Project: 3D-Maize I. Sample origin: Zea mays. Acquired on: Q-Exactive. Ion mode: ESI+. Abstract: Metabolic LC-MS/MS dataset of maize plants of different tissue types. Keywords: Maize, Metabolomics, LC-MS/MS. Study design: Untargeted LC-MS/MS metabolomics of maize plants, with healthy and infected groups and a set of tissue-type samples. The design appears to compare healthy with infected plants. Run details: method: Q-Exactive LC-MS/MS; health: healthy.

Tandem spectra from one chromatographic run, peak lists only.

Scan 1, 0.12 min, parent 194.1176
(194.121 100) (135.046 51) (178.053 33) (150.055 29) (188.928 19) (149.964 14) (100.026 13) (121.103 11) (81.071 7) (172.979 7) (135.119 7) (93.071 6) (177.057 6) (177.093 6) (177.166 6) (137.098 5) (177.129 5) (126.973 5) (107.087 5) (109.066 5) (144.984 5) (137.134 4) (149.062 4) (166.053 4) (95.087 4) (190.990 4) (167.974 4) (145.030 3) (105.071 3) (118.036 3) (139.065 3) (136.049 3) (119.952 3) (89.061 3) (113.966 3) (107.051 3)

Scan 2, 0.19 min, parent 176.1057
(150.055 100) (176.106 91) (82.053 74) (135.081 65) (134.073 34) (95.062 30) (88.023 21) (108.070 20) (161.084 14) (83.061 10) (135.070 9) (121.102 8) (116.072 8) (120.057 8) (94.054 7) (93.046 6) (135.032 6) (87.045 5) (107.087 5) (79.055 5)

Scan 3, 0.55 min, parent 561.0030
(248.992 100) (205.002 94) (186.991 70) (230.981 46) (386.995 39) (404.997 31) (161.012 10) (223.013 10) (267.007 9) (343.003 8) (206.009 8) (249.999 7) (299.013 7) (387.998 6) (406.007 6) (212.973 6) (168.982 5)

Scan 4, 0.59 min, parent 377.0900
(163.039 100) (215.053 87) (185.021 39) (197.042 19) (359.080 17) (145.030 13) (222.047 11) (164.045 9) (216.058 9) (177.056 5) (181.051 5) (135.046 5) (240.056 5) (179.035 4)

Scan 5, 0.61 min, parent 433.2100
(155.070 100) (433.208 35) (173.081 20) (217.111 18) (111.044 14) (389.180 11) (156.076 8) (83.051 6) (129.056 5) (127.077 4)

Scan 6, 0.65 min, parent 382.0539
(163.039 100) (382.059 18) (145.030 9) (220.121 9) (252.075 9) (147.045 8) (297.066 6) (136.063 6) (270.081 6) (135.047 6) (159.836 5)

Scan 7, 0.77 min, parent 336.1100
(336.105 100) (163.041 14) (105.071 3) (122.098 3) (85.029 3) (164.045 2) (276.078 2) (77.058 2)

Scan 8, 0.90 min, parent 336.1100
(336.105 100) (163.039 15) (166.248 2) (177.398 2) (120.860 2) (93.446 2) (89.712 2) (90.788 2) (112.503 2) (103.701 2) (105.773 2)

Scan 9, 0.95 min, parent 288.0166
(200.984 100) (181.990 68) (267.039 32) (158.976 28) (242.011 27) (265.003 21) (163.039 18) (249.029 18) (224.004 16) (200.004 16) (218.999 15) (176.987 15) (150.994 13) (201.990 11) (139.040 11) (155.976 10) (169.003 8) (202.986 7) (165.996 7) (285.052 5) (132.960 5) (184.992 5) (182.976 5) (267.012 5) (113.965 5) (90.978 4) (141.960 4)

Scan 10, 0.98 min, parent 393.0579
(163.039 100) (149.023 98) (231.011 74) (150.027 64) (393.059 20) (145.030 14) (237.010 8) (167.035 8) (135.045 8) (185.023 7) (164.044 5) (151.029 5) (227.924 5) (360.851 4)

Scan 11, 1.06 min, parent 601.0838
(163.039 100) (409.024 36) (252.984 22) (234.972 10) (410.033 9) (330.994 8) (164.044 7) (135.045 7) (302.999 7) (391.016 6) (326.999 6) (427.037 5) (145.030 5) (124.139 5) (237.010 5) (181.798 5) (447.848 5) (261.813 5) (400.768 4) (455.497 4) (217.238 4) (248.821 4)

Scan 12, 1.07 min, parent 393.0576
(163.039 100) (149.023 41) (231.011 35) (150.027 20) (145.030 10) (135.046 10) (185.024 7) (393.058 7) (164.044 7) (237.010 5)

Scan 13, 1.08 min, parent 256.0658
(169.035 100) (187.045 64) (145.035 25) (170.039 21) (251.061 17) (192.053 15) (188.049 13) (171.035 13) (163.042 9) (189.046 8) (197.032 7) (89.061 6) (210.063 5)

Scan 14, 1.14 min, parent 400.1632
(163.039 100) (177.055 16) (164.044 12) (127.041 10) (145.029 6) (152.072 5) (85.029 5) (194.083 4)

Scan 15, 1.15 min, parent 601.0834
(163.039 100) (409.020 39) (302.995 17) (330.995 15) (410.033 14) (252.983 13) (234.973 12) (164.044 9) (145.030 5) (427.039 4) (345.011 4) (391.018 4)

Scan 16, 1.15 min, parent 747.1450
(163.039 100) (231.011 85) (393.056 64) (429.070 29) (377.087 27) (255.022 24) (237.011 21) (185.024 21) (273.033 17) (411.063 11) (164.044 9) (747.156 8) (729.151 6) (394.082 5) (590.036 5) (391.103 4) (394.046 4) (375.046 4) (215.055 4)

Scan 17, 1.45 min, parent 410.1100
(410.106 100) (248.053 29) (147.045 7) (185.044 7) (203.055 6) (249.059 5) (238.993 4) (163.041 4) (266.987 3) (99.860 3)

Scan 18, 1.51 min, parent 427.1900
(427.194 100) (147.044 25) (85.030 5) (127.040 4) (163.040 4) (145.051 3) (119.051 3) (366.279 2) (76.031 2) (388.094 2)

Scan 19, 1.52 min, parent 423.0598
(147.044 100) (239.023 52) (257.038 33) (333.034 29) (163.041 22) (251.975 21) (315.021 12) (143.003 11) (148.049 11) (119.051 9) (252.981 9) (331.050 8) (161.014 8) (377.057 7) (307.050 7) (234.972 6) (91.056 6) (315.932 6) (213.045 6) (378.122 6) (131.914 6) (301.217 5) (334.312 5) (150.935 5)

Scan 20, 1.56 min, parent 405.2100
(208.060 100) (147.046 21) (207.138 20) (209.120 15) (209.064 15) (259.111 13) (227.128 12) (225.149 12) (226.071 11) (244.058 10) (180.068 9) (199.040 8) (163.041 8) (191.109 8) (85.030 8) (85.066 8) (177.057 7) (127.041 7) (131.087 7) (261.050 6) (189.130 6) (123.082 6) (243.050 5) (178.051 5)

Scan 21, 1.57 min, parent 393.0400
(231.011 100) (163.039 55) (149.023 15) (185.021 14) (232.015 9) (150.027 8) (145.028 6) (393.044 6) (164.042 6) (230.989 5) (204.027 4) (135.044 4)

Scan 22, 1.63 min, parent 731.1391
(231.011 100) (163.039 32) (393.043 30) (361.089 27) (185.024 16) (147.046 14) (178.052 10) (394.080 9) (232.019 9) (362.099 8) (230.989 6) (215.054 5)

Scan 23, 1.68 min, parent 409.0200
(163.041 100) (248.053 76) (203.056 27) (185.045 23) (145.030 20) (237.010 17) (177.057 10) (229.122 9) (135.045 8) (164.045 8) (255.020 5) (147.046 5) (78.041 5) (218.128 5) (203.038 5) (225.946 5) (124.938 5)

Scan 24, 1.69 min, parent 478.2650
(163.039 100) (209.081 55) (149.061 21) (177.056 16) (164.045 11) (181.088 9) (284.010 8) (412.442 8) (375.244 7) (311.845 6) (127.040 6) (89.041 6)

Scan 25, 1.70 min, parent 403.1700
(208.064 100) (163.039 35) (207.068 35) (178.052 30) (224.055 18) (196.061 14) (226.071 11) (243.047 11) (252.979 10) (194.048 9) (180.068 9) (177.057 8) (270.990 8) (234.968 8) (175.039 7) (207.141 7) (145.030 7) (202.111 7) (225.080 5) (123.119 4) (164.044 4)

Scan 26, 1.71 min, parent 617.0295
(163.039 100) (454.998 78) (237.007 63) (150.993 38) (177.007 34) (264.987 34) (255.022 30) (282.997 22) (221.000 18) (273.032 17) (158.999 16) (131.003 15) (322.997 13) (209.000 12) (456.011 12) (436.997 12) (164.044 11) (409.011 11) (145.029 9) (190.989 7) (149.014 6) (219.020 6) (202.989 6) (247.016 5) (238.012 5) (277.006 5) (219.000 5) (132.982 5) (135.045 5) (207.020 4) (204.968 4) (130.994 4) (112.993 4) (239.010 4) (169.004 4) (246.980 4)

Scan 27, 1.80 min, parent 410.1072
(203.053 100) (177.055 86) (248.053 85) (185.042 38) (229.124 34) (163.039 31) (145.030 31) (231.102 18) (249.060 9) (147.045 8) (145.020 8) (229.103 7) (165.934 6) (176.073 6) (117.035 6) (230.126 6) (293.071 6) (267.995 5) (226.220 5)

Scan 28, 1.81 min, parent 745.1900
(377.085 100) (391.100 71) (231.011 54) (177.055 33) (378.089 21) (215.056 19) (169.028 17) (392.103 16) (199.040 16) (163.039 13) (178.053 13) (377.048 10) (147.046 9) (393.042 8) (145.030 7) (196.063 5) (197.045 5) (232.017 5) (185.024 5)

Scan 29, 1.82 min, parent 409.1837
(203.053 100) (177.054 98) (248.057 76) (229.124 45) (145.028 43) (185.042 32) (247.058 27) (163.041 18) (231.102 16) (147.046 16) (231.138 7) (249.059 6) (230.126 6) (117.034 6) (266.985 6) (178.059 5) (287.045 5) (363.062 5) (211.138 4) (351.914 4) (236.987 4) (371.885 4)

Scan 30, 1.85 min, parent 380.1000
(380.095 100) (177.055 30) (163.039 23) (145.028 18) (218.042 15) (185.042 6) (147.044 6) (117.034 4) (178.059 3) (135.046 3) (269.037 2) (237.011 2) (219.049 2) (255.021 2) (146.034 2) (271.112 2) (273.033 2) (287.049 2) (89.040 1) (200.035 1) (164.044 1)

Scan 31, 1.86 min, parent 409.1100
(248.053 100) (203.053 95) (229.120 52) (185.042 51) (177.055 50) (145.029 25) (247.062 23) (147.046 21) (163.041 19) (266.986 8) (231.102 7) (246.053 7) (231.140 6)

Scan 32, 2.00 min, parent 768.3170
(380.095 100) (411.202 89) (410.105 31) (381.099 27) (412.205 18) (411.116 17) (218.046 9) (248.053 7) (382.107 5) (380.050 5) (185.045 4)

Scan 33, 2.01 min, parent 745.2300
(178.050 100) (208.060 65) (196.060 30) (226.071 13) (179.053 11) (150.055 9) (209.064 8) (180.066 6)

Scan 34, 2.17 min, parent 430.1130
(314.066 100) (207.065 38) (224.055 37) (368.076 31) (299.055 27) (329.066 26) (86.061 22) (315.070 20) (225.076 11) (196.061 11) (327.050 11) (430.112 10) (175.042 9) (369.086 8) (147.046 7) (300.064 7) (127.041 6) (311.059 6) (330.075 6)

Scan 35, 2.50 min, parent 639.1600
(303.050 100) (301.070 26) (304.053 23) (413.087 17) (299.055 15) (395.076 11) (137.023 11) (85.029 10) (287.060 8) (129.056 6) (302.074 6) (414.090 5) (127.041 4)

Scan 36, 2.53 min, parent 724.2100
(216.087 100) (413.086 84) (299.055 47) (395.078 41) (152.073 38) (329.066 36) (140.071 26) (444.093 25) (315.051 24) (498.104 21) (327.050 21) (414.089 21) (204.090 14) (339.092 12) (186.079 12) (313.039 11) (85.029 9) (367.081 8) (217.090 8) (287.058 7) (198.078 6) (300.062 6) (311.059 5) (499.114 5) (330.071 5) (357.066 5) (561.161 4)

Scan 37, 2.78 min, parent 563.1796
(383.113 100) (365.103 75) (321.076 74) (283.065 65) (339.086 63) (401.123 56) (297.081 51) (391.081 44) (379.083 42) (384.117 42) (325.070 40) (85.029 35) (511.124 35) (409.091 35) (327.085 30) (529.143 29) (493.113 29) (309.077 29) (271.061 28) (349.072 28) (307.066 28) (295.065 25) (337.077 25) (287.060 23) (481.121 21) (395.083 21) (402.134 21) (127.041 20) (366.112 18) (323.097 17) (322.085 17) (299.058 15) (363.090 14) (439.108 14) (323.061 12) (393.101 10)

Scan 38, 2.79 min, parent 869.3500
(333.144 100) (657.252 44) (166.087 34) (371.130 29) (730.297 27) (472.159 27) (334.153 24) (518.200 23) (351.103 23) (680.256 21) (536.212 19) (383.129 19) (681.261 19) (204.067 18) (138.093 17) (713.286 16) (136.076 14) (658.275 11) (353.117 11) (519.204 10) (454.145 9) (122.062 9) (293.094 9) (537.214 8) (731.299 8) (397.145 8) (504.179 8) (712.275 7) (339.139 7) (505.185 7) (217.117 7) (550.228 6) (869.358 6) (108.082 6) (682.266 6) (400.967 6)

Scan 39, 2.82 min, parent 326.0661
(299.055 100) (300.061 22) (85.030 21) (202.110 21) (123.118 18) (81.071 18) (143.096 12) (145.051 9) (117.092 6) (163.041 5)

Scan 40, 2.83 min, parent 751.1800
(299.055 100) (413.087 90) (605.112 33) (287.055 30) (569.093 30) (395.076 29) (85.029 24) (414.090 24) (300.063 24) (329.066 22) (587.106 18) (367.082 14) (606.116 13) (570.106 9) (129.056 7) (551.092 6) (396.086 6) (339.054 6) (431.102 6) (385.095 5) (299.024 5) (325.072 4)
